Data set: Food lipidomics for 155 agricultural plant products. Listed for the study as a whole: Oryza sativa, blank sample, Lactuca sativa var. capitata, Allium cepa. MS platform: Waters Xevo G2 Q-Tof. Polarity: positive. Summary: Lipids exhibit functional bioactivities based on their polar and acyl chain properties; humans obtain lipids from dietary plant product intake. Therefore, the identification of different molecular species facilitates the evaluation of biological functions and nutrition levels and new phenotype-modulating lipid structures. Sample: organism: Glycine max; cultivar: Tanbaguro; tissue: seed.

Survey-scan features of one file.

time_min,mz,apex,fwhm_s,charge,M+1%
0.44,187.1006,7.0e2,6,-,-
0.44,237.1549,6.3e2,3,-,-
0.44,223.1750,5.7e2,4,-,-
0.44,195.1382,1.2e3,6,-,-
0.44,213.1508,9.9e2,12,-,-
0.44,179.1079,7.9e2,18,-,-
0.44,139.0551,7.1e2,5,-,-
0.44,348.2689,6.0e2,2,-,-
0.45,149.0250,2.0e3,10,-,-
0.45,177.0573,9.2e2,7,-,-
0.45,283.1560,6.2e2,5,-,-
0.45,309.1641,5.7e2,2,-,-
0.45,311.1819,5.6e2,4,-,-
0.45,262.1673,1.0e3,5,-,-
0.45,129.1035,9.5e2,4,-,-
0.45,271.1542,7.9e2,2,-,-
0.45,318.1923,5.4e2,2,-,-
0.45,169.1238,5.4e2,6,-,-
0.46,228.1362,1.0e3,3,-,-
0.46,269.1398,7.9e2,2,-,-
0.46,269.0784,7.9e2,1,-,-
0.46,291.1934,6.9e2,3,-,-
0.46,139.0442,6.0e2,1,-,-
0.46,265.1429,5.8e2,2,-,-
0.46,111.0811,5.6e2,14,-,-
0.46,269.2483,1.1e3,12,1,31
0.46,227.2039,7.3e2,2,-,-
0.46,251.1323,6.6e2,6,-,-
0.46,293.2076,6.5e2,3,-,-
0.46,215.1650,5.6e2,5,-,-
0.47,170.1266,8.4e2,2,-,-
0.47,197.1557,7.6e2,9,-,-
0.47,223.0978,6.6e2,6,-,-
0.47,244.1637,5.6e2,2,-,-
0.47,231.1047,1.5e3,3,-,-
0.47,239.1305,1.0e3,3,-,-
0.47,274.1735,9.4e2,2,-,-
0.47,181.0883,7.3e2,4,-,-
0.47,101.0617,5.7e2,17,-,-
0.47,246.1718,1.2e3,6,-,-
